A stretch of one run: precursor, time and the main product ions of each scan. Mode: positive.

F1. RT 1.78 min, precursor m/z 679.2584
m/e  norm. int.
204.893  34
268.055  34
337.103  746
338.106  90
341.121  34
362.089  37
365.057  37
365.134  999
366.137  213
383.141  42
393.081  39
444.324  39
508.593  42
527.598  37

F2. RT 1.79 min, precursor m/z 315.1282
m/e  norm. int.
105.033  312
106.033  122
149.024  70
149.058  999
149.085  62
150.060  167
177.090  589
178.094  155
187.065  70
209.085  62
228.028  67
259.207  77
263.105  95
313.160  155

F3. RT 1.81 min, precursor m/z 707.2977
m/e  norm. int.
105.034  101
178.995  60
245.119  73
258.130  60
267.011  57
332.072  60
337.102  70
365.136  999
366.137  213
367.139  99
367.199  62
408.118  60
537.573  65
587.998  62

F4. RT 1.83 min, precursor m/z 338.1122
m/e  norm. int.
110.975  817
119.085  696
139.071  999
143.073  726
171.072  635
187.014  696
195.131  696
198.025  666
233.017  666
258.098  666
294.114  666
325.084  696
326.182  726
336.182  756

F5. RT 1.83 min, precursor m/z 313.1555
m/e  norm. int.
105.032  284
135.114  57
149.058  999
161.096  55
177.091  295
179.071  78
204.094  78
220.882  68
221.098  65
224.055  63
255.092  73
266.135  65
279.164  65
311.072  55

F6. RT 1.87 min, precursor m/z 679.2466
m/e  norm. int.
110.070  39
295.005  46
317.154  46
322.127  41
330.086  52
337.103  493
338.104  196
365.134  999
366.140  169
385.112  45
387.007  48
661.032  41
672.485  41
677.273  45

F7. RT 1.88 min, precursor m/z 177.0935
m/e  norm. int.
96.935  276
96.970  250
105.033  999
106.038  302
123.040  552
132.101  263
135.945  329
137.964  263
141.093  276
158.963  263
165.059  276
167.068  263
175.079  316
175.103  289

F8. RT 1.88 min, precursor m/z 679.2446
m/e  norm. int.
129.102  54
178.999  56
297.180  51
335.231  56
336.087  54
337.103  626
338.108  154
343.155  54
365.134  999
366.137  252
367.142  154
384.153  51
490.037  58
505.060  54

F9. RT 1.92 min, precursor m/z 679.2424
m/e  norm. int.
105.033  42
163.072  44
191.026  47
195.070  44
221.113  42
244.108  38
279.157  47
337.103  464
338.107  122
339.106  42
361.113  44
365.135  999
366.134  199
367.137  40

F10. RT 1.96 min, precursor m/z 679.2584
m/e  norm. int.
112.041  50
165.090  46
233.011  46
275.017  43
337.102  409
338.106  70
339.108  63
365.133  999
366.136  211
366.194  52
367.144  83
385.225  57
472.185  43
580.008  46

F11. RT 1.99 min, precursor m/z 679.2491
m/e  norm. int.
147.043  136
197.038  60
256.981  65
291.092  115
303.101  65
337.103  753
338.107  183
339.113  97
361.027  73
365.046  63
365.134  999
366.136  235
368.149  63
677.516  73

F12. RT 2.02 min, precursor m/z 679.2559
m/e  norm. int.
123.043  78
139.036  56
189.061  51
207.070  49
291.082  87
324.128  56
337.103  779
337.196  53
338.109  156
341.147  53
345.003  67
358.143  58
365.135  999
366.137  474

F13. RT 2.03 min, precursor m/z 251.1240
m/e  norm. int.
105.035  69
110.973  67
125.055  61
149.055  67
154.990  83
165.034  72
173.072  75
181.045  78
203.067  64
221.045  153
231.025  78
247.149  80
249.108  64
251.123  999

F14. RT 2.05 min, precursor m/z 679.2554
m/e  norm. int.
198.069  52
222.048  52
253.095  50
316.004  50
337.102  888
338.105  178
365.135  999
366.135  204
367.142  74
548.171  63
595.674  54
613.058  56
626.566  50
677.213  48

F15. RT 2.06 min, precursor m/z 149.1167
m/e  norm. int.
105.032  999
106.042  200
112.990  148
121.036  163
123.077  311
124.047  178
132.004  451
140.017  141
147.096  192
149.119  141

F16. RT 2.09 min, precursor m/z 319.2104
m/e  norm. int.
121.034  45
153.098  39
171.098  999
172.100  230
177.093  70
178.091  102
185.080  42
209.089  42
211.083  41
229.055  39
231.124  44
274.124  42
281.100  47
317.114  53

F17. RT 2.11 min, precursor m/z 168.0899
m/e  norm. int.
101.021  110
105.066  143
106.034  138
112.044  120
117.089  529
123.080  203
126.030  115
130.007  115
131.105  336
141.064  129
146.037  124
149.116  999
150.116  230
168.089  635

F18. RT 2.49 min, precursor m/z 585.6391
m/e  norm. int.
129.102  48
226.122  48
229.125  40
271.111  55
287.179  48
337.107  55
343.202  44
352.158  46
365.137  45
480.218  41
541.275  43
558.307  43
583.312  42
585.634  999

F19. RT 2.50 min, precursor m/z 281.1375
m/e  norm. int.
95.048  141
104.055  141
110.061  159
120.078  335
149.085  147
169.104  135
189.121  135
205.126  135
230.955  159
231.091  147
245.112  212
274.091  147
279.119  282
281.135  999

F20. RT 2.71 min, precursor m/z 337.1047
m/e  norm. int.
120.085  38
161.061  35
227.137  38
241.058  31
249.073  31
263.004  34
281.007  32
281.183  31
305.088  32
305.699  35
319.214  32
335.112  43
335.141  52
337.104  999

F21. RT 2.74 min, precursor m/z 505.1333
m/e  norm. int.
207.066  66
209.077  80
225.110  75
265.107  91
267.102  68
267.154  137
290.101  53
311.131  92
362.176  48
400.061  57
435.202  60
503.308  52
503.525  50
505.129  999

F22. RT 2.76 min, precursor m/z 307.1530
m/e  norm. int.
123.081  92
141.076  95
145.049  86
153.088  111
201.092  143
201.112  134
205.103  83
207.060  99
271.117  86
277.061  130
289.139  130
299.041  111
305.135  188
307.150  999

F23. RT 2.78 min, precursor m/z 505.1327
m/e  norm. int.
133.100  279
181.049  131
191.141  182
201.010  94
205.056  87
209.153  383
213.186  101
294.145  94
297.115  94
307.150  98
416.916  94
432.097  94
502.115  118
505.130  999

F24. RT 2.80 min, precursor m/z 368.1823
m/e  norm. int.
105.031  81
133.098  121
139.113  87
148.047  360
149.057  121
163.073  91
186.128  84
191.140  135
197.108  101
218.127  323
236.138  794
292.054  81
365.137  306
366.138  999

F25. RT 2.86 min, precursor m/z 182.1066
m/e  norm. int.
107.069  110
154.075  32
163.131  999
164.135  84
182.105  390

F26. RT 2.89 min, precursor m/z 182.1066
m/e  norm. int.
107.069  126
154.076  46
163.132  999
164.136  73
182.105  383

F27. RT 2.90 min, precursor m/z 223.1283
m/e  norm. int.
100.993  70
125.032  73
133.104  81
142.062  73
151.070  75
163.131  312
182.101  81
203.111  86
207.135  178
213.095  73
214.120  189
215.111  81
219.085  89
223.127  999

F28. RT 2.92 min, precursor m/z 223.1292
m/e  norm. int.
111.014  64
115.054  52
118.045  56
128.061  56
149.047  96
153.098  58
163.131  106
183.100  72
195.062  54
207.098  64
207.139  84
214.118  136
221.078  88
223.128  999

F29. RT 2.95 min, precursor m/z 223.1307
m/e  norm. int.
98.973  119
105.032  95
139.073  107
149.096  119
160.076  103
161.096  107
180.099  123
189.006  144
193.091  103
203.107  140
207.139  140
209.089  156
215.091  107
223.130  999

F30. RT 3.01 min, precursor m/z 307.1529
m/e  norm. int.
101.061  50
111.044  52
156.050  60
190.068  54
201.113  96
229.052  52
245.069  79
263.103  83
273.170  52
277.167  52
289.137  73
291.099  90
305.135  192
307.150  999

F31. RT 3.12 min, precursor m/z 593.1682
m/e  norm. int.
139.039  315
147.037  133
151.037  205
265.136  127
283.144  120
289.073  147
291.089  219
303.086  404
337.100  202
351.178  171
441.114  999
442.116  383
443.120  202
593.165  438

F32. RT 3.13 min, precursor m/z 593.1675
m/e  norm. int.
123.044  236
139.039  284
151.038  482
289.068  366
291.080  224
301.068  176
303.083  974
307.154  315
337.104  252
365.138  271
441.117  999
442.120  378
443.122  195
593.164  444

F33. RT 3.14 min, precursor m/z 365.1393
m/e  norm. int.
99.078  33
123.035  31
130.093  33
163.134  28
165.092  37
167.072  29
197.061  31
248.136  117
249.142  41
258.024  31
322.103  43
348.765  30
363.177  69
365.135  999

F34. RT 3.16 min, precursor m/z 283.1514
m/e  norm. int.
105.068  118
127.072  121
127.113  78
143.107  106
166.167  81
169.099  81
175.105  81
209.120  87
225.102  78
253.086  152
254.084  84
281.136  196
281.169  90
283.151  999

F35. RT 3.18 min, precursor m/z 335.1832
m/e  norm. int.
111.006  197
123.044  197
149.056  516
150.061  491
159.064  270
181.048  303
218.087  205
229.083  221
230.065  221
246.094  205
279.051  205
319.229  229
333.106  197
335.179  999

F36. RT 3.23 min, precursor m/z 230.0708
m/e  norm. int.
105.033  510
106.035  78
117.000  57
149.058  999
150.062  203
151.062  48
160.986  78
179.000  64
197.009  64
207.054  44
211.095  896
212.098  207
215.019  50
230.068  493

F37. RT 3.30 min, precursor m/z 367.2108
m/e  norm. int.
251.123  215
291.156  34
309.166  57
365.135  999
365.193  105
367.207  428

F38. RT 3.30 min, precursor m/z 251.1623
m/e  norm. int.
105.031  66
110.057  72
147.120  84
151.077  69
158.971  75
177.015  78
189.091  72
191.111  93
193.975  69
224.109  93
225.005  72
231.139  69
232.077  69
251.159  999

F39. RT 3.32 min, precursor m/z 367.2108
m/e  norm. int.
123.042  43
205.129  37
251.124  203
252.132  43
291.161  82
293.134  49
308.158  39
309.165  108
310.170  36
329.173  31
349.193  47
365.134  999
365.191  132
367.208  591

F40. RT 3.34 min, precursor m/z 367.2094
m/e  norm. int.
251.124  127
309.163  79
310.174  39
365.135  999
365.193  99
367.207  238

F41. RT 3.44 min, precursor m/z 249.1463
m/e  norm. int.
133.101  63
139.078  51
142.081  55
151.065  47
163.080  47
170.057  49
179.095  47
197.013  53
206.056  55
209.063  47
216.159  55
233.164  47
237.047  53
249.144  999

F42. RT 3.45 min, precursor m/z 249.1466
m/e  norm. int.
117.002  66
135.074  54
137.064  59
167.042  66
173.051  68
175.109  57
185.148  70
187.112  57
207.053  54
209.052  57
213.127  54
220.091  66
231.097  106
249.145  999

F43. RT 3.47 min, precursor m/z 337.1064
m/e  norm. int.
105.039  29
107.084  28
133.062  28
139.064  27
142.076  32
152.037  29
161.134  34
168.072  29
214.112  30
219.144  36
260.015  29
313.028  29
335.181  178
337.103  999

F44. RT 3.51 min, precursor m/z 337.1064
m/e  norm. int.
123.079  23
126.032  25
126.099  20
147.084  23
151.117  25
179.068  21
193.113  22
233.113  36
236.111  24
251.105  22
290.091  24
335.148  46
335.182  179
337.102  999

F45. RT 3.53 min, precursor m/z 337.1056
m/e  norm. int.
114.102  28
119.085  30
135.111  30
182.063  29
191.018  30
211.134  29
235.122  30
235.183  31
253.953  34
269.137  29
302.053  51
335.147  50
335.181  238
337.104  999

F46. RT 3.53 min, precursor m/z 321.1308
m/e  norm. int.
96.085  66
117.013  68
117.056  63
123.040  134
150.987  82
161.091  71
164.070  63
190.960  66
208.104  74
219.136  68
235.125  71
302.682  82
319.161  101
321.128  999

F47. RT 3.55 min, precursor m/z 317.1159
m/e  norm. int.
98.974  91
105.032  140
106.037  79
107.048  173
108.053  61
124.991  61
149.059  539
150.062  64
158.995  41
177.090  265
201.006  72
291.039  129
299.149  82
317.113  999

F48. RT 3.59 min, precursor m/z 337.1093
m/e  norm. int.
91.057  215
99.981  239
150.063  231
151.114  190
189.168  223
216.063  190
230.155  182
251.913  256
285.083  248
316.108  264
323.112  239
325.662  198
334.024  190
335.180  999

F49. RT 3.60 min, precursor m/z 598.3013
m/e  norm. int.
107.087  46
121.096  46
124.998  139
184.073  592
186.092  54
234.081  44
340.123  44
401.213  62
427.105  46
440.251  56
577.315  44
596.288  47
596.347  59
598.298  999

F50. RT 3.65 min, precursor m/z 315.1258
m/e  norm. int.
105.033  421
133.060  66
139.071  69
149.058  999
150.060  110
153.090  88
161.063  88
177.090  281
178.093  146
193.079  83
225.071  72
227.083  69
281.172  116
313.162  193

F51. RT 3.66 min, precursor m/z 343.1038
m/e  norm. int.
105.033  476
123.075  65
163.074  999
164.077  246
165.086  71
181.050  73
182.050  75
211.171  98
267.161  56
283.144  54
305.169  65
311.219  61
323.191  56
327.077  58

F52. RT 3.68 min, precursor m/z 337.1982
m/e  norm. int.
105.070  104
128.063  93
152.064  86
155.106  93
161.099  101
230.104  108
264.095  101
277.134  116
304.067  104
317.172  93
319.194  86
335.146  149
335.182  339
337.196  999

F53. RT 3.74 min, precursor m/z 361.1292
m/e  norm. int.
105.032  498
119.046  70
123.079  73
125.094  73
163.075  999
164.077  181
167.071  70
205.101  70
301.290  78
322.109  75
325.234  108
329.101  143
336.113  91
359.119  257

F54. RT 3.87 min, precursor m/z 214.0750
m/e  norm. int.
105.033  749
105.074  208
123.044  319
126.015  166
135.107  187
151.065  166
166.131  160
176.151  166
192.083  215
195.006  208
195.100  999
195.139  319
196.101  305
212.083  166

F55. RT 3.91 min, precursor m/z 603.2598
m/e  norm. int.
99.080  47
110.076  50
147.053  46
179.071  44
190.093  46
205.098  44
261.107  181
267.174  44
365.134  999
365.180  47
366.137  217
367.141  60
387.135  61
444.341  52

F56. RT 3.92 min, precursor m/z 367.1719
m/e  norm. int.
171.098  44
243.094  32
349.196  39
351.137  32
351.249  39
365.135  999
365.184  40

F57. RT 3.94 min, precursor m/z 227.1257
m/e  norm. int.
105.033  68
109.100  103
121.102  50
133.105  48
149.060  159
155.106  77
190.129  48
191.111  48
191.144  83
207.137  66
207.173  50
208.101  58
225.093  56
227.124  999

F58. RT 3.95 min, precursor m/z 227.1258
m/e  norm. int.
105.034  112
109.098  98
124.120  44
128.951  49
149.059  126
151.114  80
155.106  72
183.134  62
207.081  43
207.135  61
210.157  43
211.071  43
225.111  59
227.124  999

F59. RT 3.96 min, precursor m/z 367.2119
m/e  norm. int.
135.077  43
135.111  49
241.163  40
243.100  60
255.117  40
271.091  45
275.201  83
277.217  46
293.207  45
331.198  43
347.183  58
365.134  999
365.188  58
367.207  134

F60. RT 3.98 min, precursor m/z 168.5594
m/e  norm. int.
101.024  203
105.031  999
107.085  721
111.042  308
122.108  210
125.094  180
135.042  195
135.080  308
137.053  203
149.131  203
153.089  646
157.050  639
164.057  188
166.056  383

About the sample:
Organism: Homo sapiens
Instrument: maXis
Material: skin swab
Project: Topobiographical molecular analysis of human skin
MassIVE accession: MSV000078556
